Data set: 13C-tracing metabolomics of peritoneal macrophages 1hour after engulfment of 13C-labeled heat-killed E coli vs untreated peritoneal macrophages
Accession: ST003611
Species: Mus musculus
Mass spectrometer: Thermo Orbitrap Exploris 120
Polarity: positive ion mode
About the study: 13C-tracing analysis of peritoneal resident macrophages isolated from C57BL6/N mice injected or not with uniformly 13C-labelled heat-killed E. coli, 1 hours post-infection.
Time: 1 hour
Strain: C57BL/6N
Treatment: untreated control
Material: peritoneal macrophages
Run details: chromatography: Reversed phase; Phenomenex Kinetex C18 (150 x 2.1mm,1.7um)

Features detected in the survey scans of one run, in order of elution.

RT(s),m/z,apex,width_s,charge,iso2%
122,729.525,6.9e4,5,-,-
122,247.227,6.8e4,3,-,-
122,82.048,6.4e4,4,-,-
123,302.305,5.6e5,2,1,-
123,344.289,5.4e5,11,-,-
123,353.299,5.2e5,11,-,-
123,250.178,4.6e5,2,1,-
123,342.278,4.0e5,11,-,-
123,191.164,1.7e5,2,-,-
123,394.338,1.5e5,9,2,-
123,294.240,1.2e5,2,-,-
123,211.169,1.1e5,12,-,-
123,90.008,1.0e5,4,-,-
123,352.291,1.1e6,12,2,-
123,398.327,4.4e5,2,1,-
123,385.333,2.2e5,11,-,-
123,442.353,1.8e5,2,-,-
123,299.306,1.6e5,1,-,-
123,707.599,1.4e5,12,-,-
123,350.294,1.3e5,4,-,-
123,357.803,1.1e5,4,-,-
123,256.300,1.1e5,1,-,-
123,399.344,7.6e4,10,-,-
123,474.270,6.4e4,2,-,-
123,68.993,5.9e4,2,-,-
123,221.074,5.7e4,1,-,-
123,787.669,5.7e5,15,-,-
123,255.159,3.0e5,2,-,-
123,78.287,2.4e5,13,-,-
123,703.544,1.9e5,8,-,-
123,725.532,1.8e5,24,-,-
123,719.578,1.7e5,17,-,-
123,719.629,1.6e5,14,-,-
123,393.330,9.0e4,11,-,-
123,727.570,9.0e4,16,-,-
123,223.064,7.3e4,1,-,-
123,814.688,1.2e6,16,-,-
123,705.588,9.8e5,1,-,-
123,448.342,6.1e5,2,1,-
123,707.542,6.1e5,15,-,-
123,745.558,5.8e5,21,-,-
123,731.607,5.6e5,13,1,-
123,763.604,2.3e5,17,1,-
123,785.653,2.3e5,15,-,-
123,135.081,1.7e5,2,-,-
123,479.225,1.4e5,2,-,-
123,223.169,9.3e4,6,-,-
123,530.324,8.9e4,5,-,-
123,648.424,8.7e4,3,-,-
123,502.498,7.7e4,9,-,-
123,237.149,7.3e4,2,-,-
123,840.574,6.3e4,2,-,-
124,300.290,5.6e5,2,-,-
124,424.342,4.1e5,1,-,-
124,301.075,4.1e5,2,-,-
124,799.669,2.3e5,14,1,-
124,386.327,1.6e5,1,-,-
124,730.576,1.5e5,22,-,-
124,816.703,1.2e5,13,-,-
124,177.164,9.8e4,1,-,-
124,195.174,9.1e4,1,-,-
124,789.674,8.9e4,9,-,-
124,678.507,1.1e6,12,1,11
124,279.093,1.0e6,2,1,-
124,151.075,6.9e5,2,-,-
124,407.346,6.5e5,13,-,-
124,353.801,2.7e5,10,-,-
124,488.311,2.6e5,3,1,-
124,313.321,1.7e5,1,-,-
124,211.132,1.0e5,3,-,-
124,755.577,6.4e4,6,-,-
124,313.237,1.2e6,2,1,-
124,298.347,7.3e5,1,1,-
124,203.201,4.6e5,2,-,-
124,175.112,1.9e5,1,-,-
124,277.216,1.8e5,2,-,-
124,330.337,1.7e5,1,-,-
124,213.600,1.6e5,2,-,-
124,185.117,9.2e4,1,-,-
124,351.312,9.2e4,5,-,-
124,375.212,7.8e4,2,-,-
124,179.107,7.6e4,5,-,-
124,239.201,6.9e4,5,-,-
124,281.295,1.1e6,2,1,-
124,718.539,1.0e6,18,1,-
124,720.556,3.4e5,19,-,-
124,192.138,2.5e5,2,-,-
124,215.164,2.0e5,2,-,-
124,692.559,1.4e5,14,1,-
124,165.091,1.3e5,1,-,-
124,385.167,9.0e4,1,-,-
124,283.190,8.1e4,3,-,-
124,181.122,7.7e4,3,-,-
124,139.112,6.9e4,4,-,-
125,415.211,6.8e5,2,-,-
125,437.194,3.6e5,2,-,-
125,814.634,2.1e5,17,-,-
125,185.190,1.9e5,2,-,-
125,210.185,1.5e5,2,-,-
125,279.157,1.4e5,3,-,-
125,608.393,1.2e5,4,-,-
125,757.670,1.2e5,17,-,-
125,243.196,1.1e5,4,-,-
125,169.159,8.8e4,6,-,-
125,81.507,8.6e4,17,-,-
125,763.627,7.4e4,12,-,-
125,508.376,6.3e4,6,-,-
125,778.538,6.1e4,5,-,-
125,111.117,6.0e4,1,-,-
125,367.209,5.8e4,3,-,-
125,185.154,5.6e4,2,-,-
125,746.571,8.7e5,23,-,-
125,286.310,6.7e5,1,1,-
125,811.669,4.1e5,17,-,-
125,815.693,3.2e5,15,-,-
125,480.345,3.1e5,3,1,-
125,111.092,2.9e5,1,-,-
125,766.575,1.4e5,21,1,-
125,748.582,1.3e5,6,1,-
125,450.358,1.1e5,2,-,-
125,90.410,9.2e4,15,-,-
125,528.411,7.5e4,3,-,-
125,84.045,5.8e4,4,-,-
125,789.621,9.7e5,21,-,-
125,705.588,8.4e5,6,-,-
125,735.574,5.9e5,57,-,-
125,81.395,2.3e5,16,-,-
125,423.235,1.8e5,2,-,-
125,341.353,1.8e5,1,-,-
125,225.149,1.4e5,2,-,-
125,86.953,1.2e5,19,-,-
125,418.280,1.2e5,1,-,-
125,759.637,1.2e5,14,-,-
125,558.422,1.1e5,2,-,-
125,445.314,1.0e5,5,-,-
125,225.185,1.0e5,14,-,-
125,484.385,9.8e4,4,-,-
125,563.377,8.6e4,2,-,-
125,273.242,8.4e4,6,-,-
125,87.055,8.3e4,4,-,-
125,323.183,8.0e4,2,-,-
125,771.609,7.1e4,6,-,-
125,758.606,5.8e4,2,-,-
126,720.591,2.3e5,20,-,-
126,255.232,1.9e5,3,-,-
126,225.196,1.4e5,1,-,-
126,299.183,1.1e5,2,-,-
126,383.243,9.0e4,1,-,-
126,171.138,8.4e4,6,-,-
126,253.180,6.9e4,1,-,-
126,329.005,6.9e5,2,-,-
126,327.008,6.5e5,2,-,-
126,331.002,2.4e5,2,-,-
126,199.180,1.6e5,3,-,-
126,333.167,1.5e5,2,-,-
126,401.287,7.2e4,1,-,-
126,311.185,6.2e5,2,1,-
126,416.396,3.0e5,1,-,-
126,774.602,2.6e5,20,-,-
126,721.559,1.7e5,14,-,-
126,444.368,1.6e5,1,-,-
126,736.577,1.5e5,25,-,-
126,821.626,1.4e5,18,-,-
126,729.563,1.3e5,34,-,-
126,616.177,1.2e5,9,-,-
126,414.389,1.0e5,1,-,-
126,159.151,1.0e5,1,-,-
126,403.139,9.3e4,1,-,-
126,335.306,7.6e4,6,-,-
126,743.543,7.5e4,4,-,-
126,357.261,7.3e4,2,-,-
126,169.122,6.6e4,3,-,-
126,740.557,6.2e4,1,-,-
126,731.579,6.1e4,1,-,-
126,716.432,1.6e5,1,-,-
126,716.560,1.1e5,21,-,-
126,486.364,9.6e4,1,-,-
126,581.309,7.3e4,2,-,-
126,599.320,5.7e4,2,-,-
127,209.154,4.9e5,2,1,-
127,126.103,4.5e5,2,-,-
127,99.092,1.3e5,2,-,-
127,510.355,1.3e5,4,-,-
127,151.098,1.0e5,2,-,-
127,595.884,1.0e5,2,2,-
127,235.131,9.5e4,2,-,-
127,213.149,8.3e4,1,-,-
127,112.520,7.8e4,3,-,-
127,739.547,5.8e4,2,-,-
127,734.571,1.2e6,22,-,-
127,746.606,8.8e5,21,1,17
127,702.544,5.5e5,24,1,-
127,796.622,3.5e5,18,-,-
127,674.512,3.2e5,16,1,-
127,102.092,2.8e5,94,-,-
127,790.623,2.6e5,20,-,-
127,728.559,2.6e5,39,-,-
127,812.672,2.3e5,14,-,-
127,771.574,1.6e5,34,-,-
127,571.393,1.5e5,2,-,-
127,774.638,1.3e5,20,1,-
127,574.372,1.2e5,1,-,-
127,481.312,1.0e5,15,-,-
127,740.644,8.7e4,6,-,-
127,87.625,7.7e4,19,-,-
127,281.138,5.6e5,2,1,-
127,370.368,4.0e5,1,1,-
127,549.380,2.9e5,2,2,-
127,177.127,2.9e5,2,-,-
127,812.615,2.3e5,19,-,-
127,867.372,2.3e5,1,-,-
127,151.112,1.8e5,2,-,-
127,177.055,1.6e5,1,-,-
127,299.149,1.4e5,2,-,-
127,554.335,1.4e5,1,2,-
127,149.023,1.1e5,1,-,-
127,442.338,8.2e4,1,-,-
127,67.042,7.7e4,5,-,-
127,760.513,6.2e4,3,-,-
127,458.254,1.1e6,2,1,-
127,851.398,8.8e5,2,1,14
127,453.167,8.8e5,2,1,-
127,529.844,7.1e5,2,2,-
127,527.367,5.4e5,2,2,-
127,846.443,5.3e5,1,1,-
127,551.857,3.8e5,2,2,-
127,235.133,3.3e5,2,-,-
127,135.081,2.7e5,2,-,-
127,255.582,2.5e5,2,-,-
127,271.188,2.3e5,2,-,-
127,295.118,2.2e5,2,-,-
127,397.201,2.1e5,2,-,-
127,372.347,1.8e5,1,-,-
127,165.076,1.5e5,1,-,-
127,235.069,1.4e5,2,-,-
127,82.053,9.1e4,4,-,-
127,79.029,6.6e4,5,-,-
128,295.190,1.2e6,2,1,-
128,507.831,9.1e5,2,2,-
128,172.170,4.0e5,2,-,-
128,510.309,3.9e5,2,2,-
128,428.374,2.6e5,2,1,-
128,532.322,2.6e5,1,2,-
128,505.181,1.0e5,1,-,-
128,277.177,8.9e4,1,-,-
128,393.309,8.2e4,2,-,-
128,333.204,7.3e4,8,-,-
128,371.327,1.0e6,2,1,-
128,505.353,7.9e5,2,2,-
128,110.522,4.5e5,2,-,-
128,293.172,6.3e4,2,-,-
128,483.340,1.0e6,2,2,-
128,488.296,5.7e5,2,2,-
128,675.544,3.0e5,15,-,-
128,772.622,2.9e5,20,-,-
128,770.606,1.6e5,9,-,-
128,219.138,1.3e5,1,-,-
128,329.270,1.2e5,25,-,-
128,721.594,1.2e5,14,-,-
128,452.814,1.0e5,1,-,-
128,793.559,9.7e4,18,-,-
128,206.190,7.7e4,1,-,-
128,800.617,7.3e4,12,-,-
128,701.531,7.2e4,4,-,-
128,466.282,8.7e5,2,2,-
128,201.185,4.8e5,3,-,-
128,183.174,2.0e5,8,-,-
128,909.576,1.4e5,1,-,-
128,217.122,9.7e4,1,-,-
128,379.190,8.2e4,1,-,-
128,475.343,7.6e4,1,-,-
128,764.607,6.7e4,3,-,-
129,810.601,1.2e6,21,-,-
129,444.269,1.1e6,2,2,-
129,373.295,8.8e5,2,1,-
129,860.594,6.5e5,1,1,-
129,747.574,5.0e5,20,1,-
129,355.284,4.1e5,2,1,-
129,865.550,4.0e5,2,1,-
129,772.586,3.0e5,19,-,-
129,904.621,2.2e5,2,1,-
129,84.510,2.1e5,21,-,-
129,414.358,1.8e5,2,-,-
129,793.594,1.6e5,17,-,-
129,837.620,1.4e5,16,-,-
129,815.637,1.4e5,16,-,-
129,738.544,1.2e5,18,-,-
129,539.356,8.8e4,1,-,-
129,422.256,9.4e5,2,2,-
129,391.305,7.5e5,2,1,-
129,101.035,4.3e5,3,-,-
129,304.300,2.9e5,2,-,-
129,84.286,2.1e5,18,-,-
129,797.626,1.7e5,15,1,-
129,343.267,1.7e5,8,-,-
129,416.373,1.5e5,1,-,-
129,415.303,1.5e5,6,-,-
129,676.547,1.3e5,15,-,-
129,279.232,1.1e5,14,-,-
129,776.640,9.5e4,11,-,-
129,855.572,9.5e4,15,-,-
129,417.301,1.1e6,1,2,-
129,821.524,8.2e5,2,1,-
129,395.288,3.4e5,1,-,-
129,718.575,3.3e5,20,-,-
129,137.133,2.2e5,2,-,-
129,408.332,1.4e5,2,-,-
129,459.280,1.4e5,2,-,-
129,84.621,8.3e4,20,-,-
129,383.259,7.2e4,3,-,-
129,789.675,7.0e4,2,-,-
130,400.243,9.3e5,2,2,-
130,304.617,5.0e5,2,2,-
130,250.119,2.2e5,1,-,-
130,459.329,1.8e5,6,-,-
130,608.227,1.7e5,2,-,-
130,822.639,1.5e5,13,-,-
130,454.374,1.5e5,4,-,-
130,375.752,1.3e5,1,-,-
130,539.523,8.6e4,11,-,-
130,743.542,8.1e4,12,-,-
130,309.326,6.6e5,2,1,-
130,378.230,4.9e5,2,2,-
130,371.228,4.8e5,3,1,-
130,792.591,3.0e5,19,-,-
130,415.254,2.7e5,2,-,-
130,358.368,2.3e5,1,-,-
130,212.201,2.3e5,1,-,-
130,80.947,1.9e5,1,-,-
130,410.348,1.7e5,2,-,-
130,81.497,1.5e5,1,-,-
130,813.622,1.4e5,19,-,-
130,111.522,1.3e5,3,-,-
130,838.632,1.1e5,20,-,-
130,209.190,9.4e4,3,-,-
130,87.401,9.2e4,20,-,-
130,749.445,8.9e4,1,-,-
130,381.330,8.7e4,18,-,-
130,800.574,8.7e4,1,-,-
130,89.843,7.6e4,16,-,-
130,87.092,1.1e6,1,-,-
130,126.103,1.0e6,2,-,-
130,101.071,9.8e5,2,-,-
130,128.118,9.4e5,2,-,-
130,111.092,8.6e5,2,-,-
130,360.363,7.4e5,2,-,-
130,153.113,6.8e5,1,-,-
130,112.087,5.8e5,2,-,-
130,140.082,5.1e5,2,-,-
130,155.129,4.4e5,1,-,-
130,122.071,4.1e5,2,-,-
130,74.060,3.8e5,1,-,-
130,163.098,3.4e5,2,-,-
130,770.569,2.7e5,33,-,-
130,712.521,2.6e5,2,-,-
130,76.055,2.5e5,2,-,-
130,76.605,2.0e5,2,-,-
130,103.087,2.0e5,2,-,-
130,136.087,1.9e5,2,-,-
130,87.055,1.7e5,2,-,-
130,138.103,1.6e5,2,-,-
130,123.079,1.6e5,2,-,-
130,129.066,1.5e5,2,-,-
130,773.625,1.5e5,17,-,-
130,161.082,1.5e5,2,-,-
130,98.072,1.5e5,1,-,-
130,149.082,1.4e5,2,-,-
130,371.277,1.3e5,3,-,-
130,705.418,9.5e4,1,-,-
130,771.609,8.8e4,6,-,-
130,117.066,8.5e4,2,-,-
130,110.071,1.1e6,3,-,-
130,99.056,1.1e6,2,-,-
130,794.606,7.6e5,19,1,-
130,327.201,6.7e5,4,1,-
130,811.605,6.7e5,20,-,-
130,668.495,4.1e5,2,1,-
130,71.163,3.3e5,2,-,-
130,794.571,3.1e5,26,-,-
130,700.528,1.6e5,21,-,-
130,95.061,1.3e5,2,-,-
130,125.071,1.2e5,2,-,-
130,138.066,1.2e5,1,-,-
130,71.274,1.0e5,1,-,-
130,503.356,8.1e4,5,-,-
130,767.577,7.5e4,11,-,-
130,84.044,6.1e4,2,-,-
131,806.570,1.2e6,16,1,-
131,785.589,8.6e5,20,-,-
131,283.175,7.9e5,4,1,-
131,624.469,4.6e5,2,1,-
131,769.593,3.2e5,21,-,-
131,71.714,3.0e5,2,-,-
131,820.623,2.4e5,16,-,-
131,836.617,2.4e5,21,-,-
131,538.520,2.2e5,14,-,-
131,818.607,1.6e5,16,1,-
131,773.590,1.4e5,20,-,-
131,792.553,1.4e5,19,-,-
131,372.293,1.3e5,6,-,-
